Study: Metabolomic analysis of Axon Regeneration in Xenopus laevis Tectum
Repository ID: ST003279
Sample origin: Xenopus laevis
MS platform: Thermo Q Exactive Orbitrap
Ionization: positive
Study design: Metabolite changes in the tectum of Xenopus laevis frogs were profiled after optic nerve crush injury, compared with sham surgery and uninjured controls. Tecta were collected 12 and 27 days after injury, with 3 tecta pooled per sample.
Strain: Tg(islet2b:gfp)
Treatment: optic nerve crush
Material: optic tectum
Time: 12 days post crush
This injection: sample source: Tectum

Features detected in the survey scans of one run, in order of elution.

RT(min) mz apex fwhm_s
2.84 97.076 4.0e5 4
2.84 597.338 4.0e5 4
2.84 338.260 4.0e5 4
2.84 522.318 3.9e5 4
2.84 282.190 3.8e5 5
2.84 701.391 3.7e5 5
2.84 553.312 3.7e5 3
2.84 214.252 3.7e5 5
2.84 220.205 3.6e5 5
2.84 296.242 3.6e5 5
2.84 233.078 3.5e5 6
2.84 342.336 3.5e5 5
2.84 444.331 3.5e5 4
2.84 569.313 3.5e5 5
2.84 119.118 3.4e5 6
2.84 127.123 3.4e5 5
2.84 173.078 3.3e5 7
2.84 657.365 3.3e5 5
2.84 340.393 3.2e5 4
2.84 200.237 3.2e5 4
2.84 745.417 3.2e5 5
2.84 404.315 3.2e5 6
2.84 268.211 3.2e5 6
2.84 132.003 3.2e5 4
2.84 193.133 3.1e5 6
2.84 119.084 3.1e5 5
2.84 303.141 3.1e5 5
2.84 641.364 3.0e5 5
2.84 416.284 3.0e5 4
2.84 340.320 2.9e5 4
2.84 319.114 2.9e5 7
2.84 313.198 2.9e5 7
2.84 155.144 2.9e5 7
2.84 101.108 2.8e5 7
2.84 752.514 2.8e5 5
2.84 82.053 2.8e5 4
2.84 206.190 2.7e5 4
2.84 493.312 2.6e5 5
2.84 342.211 2.6e5 5
2.84 296.294 2.5e5 7
2.84 192.174 2.5e5 4
2.84 474.290 2.5e5 5
2.84 330.199 2.5e5 6
2.84 378.197 2.5e5 9
2.84 166.072 2.5e5 5
2.84 460.268 2.4e5 4
2.84 283.174 2.4e5 5
2.84 252.143 2.4e5 7
2.84 177.088 2.4e5 7
2.84 71.082 2.4e5 4
2.84 402.372 2.4e5 7
2.84 386.237 2.4e5 5
2.84 430.263 2.4e5 5
2.84 276.268 2.3e5 4
2.84 364.320 2.3e5 5
2.84 148.096 2.2e5 7
2.84 134.096 2.2e5 4
2.84 587.273 2.2e5 7
2.84 262.216 2.2e5 5
2.84 368.288 2.1e5 6
2.84 635.365 2.1e5 5
2.84 248.200 2.1e5 6
2.84 472.362 2.1e5 7
2.84 402.299 2.1e5 6
2.84 599.388 2.0e5 9
2.84 742.448 2.0e5 4
2.84 568.341 2.0e5 5
2.84 393.285 2.0e5 7
2.84 334.286 2.0e5 5
2.84 90.092 2.0e5 4
2.84 331.208 2.0e5 4
2.84 371.091 2.0e5 4
2.84 368.351 2.0e5 7
2.84 407.167 2.0e5 7
2.84 562.342 1.9e5 5
2.84 478.292 1.9e5 6
2.84 631.299 1.9e5 7
2.84 685.390 1.9e5 6
2.84 162.127 1.9e5 6
2.84 856.546 1.9e5 7
2.84 129.138 1.9e5 7
2.84 358.346 1.9e5 9
2.84 392.351 1.9e5 7
2.84 452.266 1.8e5 6
2.84 729.416 1.8e5 7
2.84 387.086 1.8e5 7
2.84 156.042 1.8e5 7
2.84 527.273 1.8e5 7
2.84 140.068 1.8e5 4
2.84 158.154 1.8e5 9
2.84 786.475 1.7e5 4
2.84 372.325 1.7e5 6
2.84 460.310 1.7e5 5
2.84 123.055 1.7e5 4
2.84 504.336 1.7e5 5
2.84 330.226 1.6e5 10
2.84 482.404 1.6e5 5
2.84 526.430 1.6e5 4
2.84 537.338 1.6e5 4
2.84 509.287 1.6e5 6
